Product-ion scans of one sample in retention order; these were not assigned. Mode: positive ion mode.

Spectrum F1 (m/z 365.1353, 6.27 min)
{"peakList": {"93.0327": 13,"155.0693": 10,"177.1256": 11,"178.0034": 11,"191.0069": 14,"222.9686": 13,"223.9740": 36,"237.0013": 11,"249.9819": 22,"250.9792": 27,"251.0237": 13,"251.9700": 11,"269.9491": 12,"270.1028": 12,"279.9810": 13,"281.0844": 13,"294.9002": 13,"294.9515": 14,"295.1121": 12,"304.0473": 15,"306.0390": 30,"307.0469": 17,"317.1007": 11,"321.0609": 10,"362.1055": 22,"363.1048": 100,"363.1739": 14,"363.1844": 14}}

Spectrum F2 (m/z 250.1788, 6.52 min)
{"peakList": {"97.9901": 5,"107.0868": 7,"108.0611": 8,"115.0345": 6,"119.0477": 6,"132.0896": 7,"146.9481": 7,"166.9386": 8,"180.9468": 9,"184.9496": 5,"185.1364": 11,"193.9973": 8,"207.0524": 8,"209.1136": 11,"211.0636": 9,"211.1446": 8,"217.2318": 6,"220.0923": 9,"234.1270": 8,"237.0441": 6,"250.1771": 100}}

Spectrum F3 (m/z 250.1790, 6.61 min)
{"peakList": {"123.0790": 9,"136.0113": 10,"151.1270": 11,"158.9169": 9,"159.1102": 11,"162.9488": 11,"163.0276": 6,"166.9412": 11,"184.9491": 10,"186.9552": 9,"193.1307": 12,"198.9881": 8,"216.9357": 14,"231.1311": 12,"238.9447": 12,"241.1030": 8,"248.1657": 13,"250.1766": 100}}

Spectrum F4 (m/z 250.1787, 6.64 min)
{"peakList": {"99.0429": 11,"119.0455": 5,"121.0319": 12,"135.0428": 8,"149.1322": 10,"163.1495": 10,"166.9437": 11,"170.9272": 9,"175.0287": 8,"175.1446": 8,"176.9084": 8,"188.1407": 9,"192.0287": 7,"202.9605": 9,"208.0070": 5,"208.1621": 7,"208.9668": 8,"209.1884": 10,"212.0130": 6,"214.9032": 7,"220.9996": 10,"227.9619": 9,"250.1774": 100}}

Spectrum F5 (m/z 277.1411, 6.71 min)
{"peakList": {"100.9915": 15,"115.0324": 12,"116.9314": 12,"128.9814": 14,"145.0988": 11,"153.0660": 12,"158.9998": 14,"163.0785": 11,"167.9187": 14,"171.9384": 14,"188.0944": 15,"192.9344": 13,"192.9814": 14,"194.9347": 16,"201.0473": 14,"202.0531": 17,"225.9802": 14,"230.0703": 16,"230.9466": 15,"233.0685": 15,"238.9140": 12,"249.1386": 13,"251.0837": 11,"252.9097": 16,"260.0779": 11,"262.1489": 14,"275.2724": 11,"277.1396": 100}}

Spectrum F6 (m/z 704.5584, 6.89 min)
{"peakList": {"231.9365": 16,"295.0164": 13,"335.0351": 16,"345.8823": 12,"347.9656": 13,"358.1404": 13,"418.1275": 13,"431.1480": 11,"446.8679": 18,"476.7807": 13,"481.2715": 12,"489.5234": 14,"531.1422": 14,"549.8711": 13,"563.5381": 29,"567.5535": 20,"603.0294": 14,"635.1743": 15,"638.7454": 12,"644.0033": 100,"644.9471": 13,"645.0088": 24,"659.7642": 11,"664.2344": 15,"687.9443": 14,"697.8401": 12,"702.4003": 11,"704.5662": 11}}

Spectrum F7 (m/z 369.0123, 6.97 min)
{"peakList": {"98.9796": 67,"125.0963": 80,"137.0275": 70,"167.0261": 79,"178.1574": 58,"179.1789": 62,"179.9684": 80,"221.0263": 66,"240.0966": 73,"243.1313": 70,"247.9346": 100,"268.8646": 61,"282.9962": 68,"285.9769": 81,"292.9928": 68,"297.9841": 71,"320.9932": 78,"328.1064": 59,"330.9822": 78,"333.7469": 73,"333.9286": 68,"338.9969": 84,"339.2228": 62,"339.6518": 67,"347.1123": 79,"348.0028": 62,"355.9556": 60}}

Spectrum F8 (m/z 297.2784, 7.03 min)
{"peakList": {"89.0621": 58,"123.1164": 88,"131.9730": 73,"141.0898": 64,"145.0316": 70,"150.1353": 53,"163.1114": 59,"167.0749": 79,"167.1418": 54,"173.0487": 65,"177.0488": 78,"177.1309": 73,"181.0089": 65,"195.0187": 78,"211.8768": 73,"215.9343": 99,"227.1094": 70,"229.0721": 74,"233.0745": 86,"238.9784": 59,"247.1039": 72,"247.2447": 75,"247.9838": 98,"248.2440": 58,"255.2317": 65,"257.2451": 62,"265.2480": 100,"281.1043": 68}}

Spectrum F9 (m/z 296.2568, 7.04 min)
{"peakList": {"107.0951": 8,"123.0767": 7,"125.1342": 7,"138.1012": 6,"141.0638": 7,"150.0280": 10,"150.1329": 8,"162.0330": 10,"165.0540": 7,"167.1393": 7,"169.1237": 6,"171.0392": 7,"177.1574": 6,"180.0004": 6,"192.8819": 10,"210.1539": 8,"211.0984": 7,"232.9318": 8,"237.1116": 12,"241.1153": 7,"242.2198": 8,"251.0899": 7,"251.9800": 7,"257.2418": 14,"277.2239": 8,"282.0529": 8,"294.1830": 6,"296.2556": 100}}

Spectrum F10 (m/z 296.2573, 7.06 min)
{"peakList": {"95.0825": 7,"103.0761": 7,"107.0807": 6,"109.0273": 8,"131.8792": 7,"147.0326": 7,"177.1574": 6,"190.0454": 6,"195.0910": 6,"201.9298": 6,"223.2391": 9,"223.9831": 7,"229.0691": 6,"230.9586": 5,"233.9443": 5,"234.9468": 5,"239.2431": 6,"240.2353": 9,"241.9287": 8,"247.2385": 5,"255.8998": 5,"256.9674": 6,"257.2479": 6,"265.2552": 7,"275.2591": 6,"278.9430": 5,"294.1112": 6,"296.2553": 100}}

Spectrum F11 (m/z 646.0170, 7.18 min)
{"peakList": {"253.0941": 4,"297.1229": 4,"463.2087": 5,"581.2368": 13,"582.2512": 7,"613.2661": 8,"614.2766": 5,"644.0086": 100}}

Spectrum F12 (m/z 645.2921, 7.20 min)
{"peakList": {"210.1186": 30,"259.1159": 33,"292.9214": 28,"295.1049": 31,"296.1285": 33,"297.1216": 78,"299.1431": 29,"344.1783": 29,"345.9121": 31,"373.1797": 40,"404.0417": 33,"425.8422": 35,"430.1935": 30,"462.2042": 28,"463.2174": 38,"468.2414": 29,"495.2292": 29,"501.1862": 30,"521.9269": 33,"522.2238": 35,"523.0506": 34,"524.2438": 31,"562.9358": 33,"581.2357": 66,"582.2498": 92,"583.7596": 31,"613.2608": 100,"639.6666": 29}}

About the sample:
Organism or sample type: Streptococcus sobrinus
Instrument: maXis
This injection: material: biofilm extract
Study: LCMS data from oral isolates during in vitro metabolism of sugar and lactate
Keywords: oral bacteria
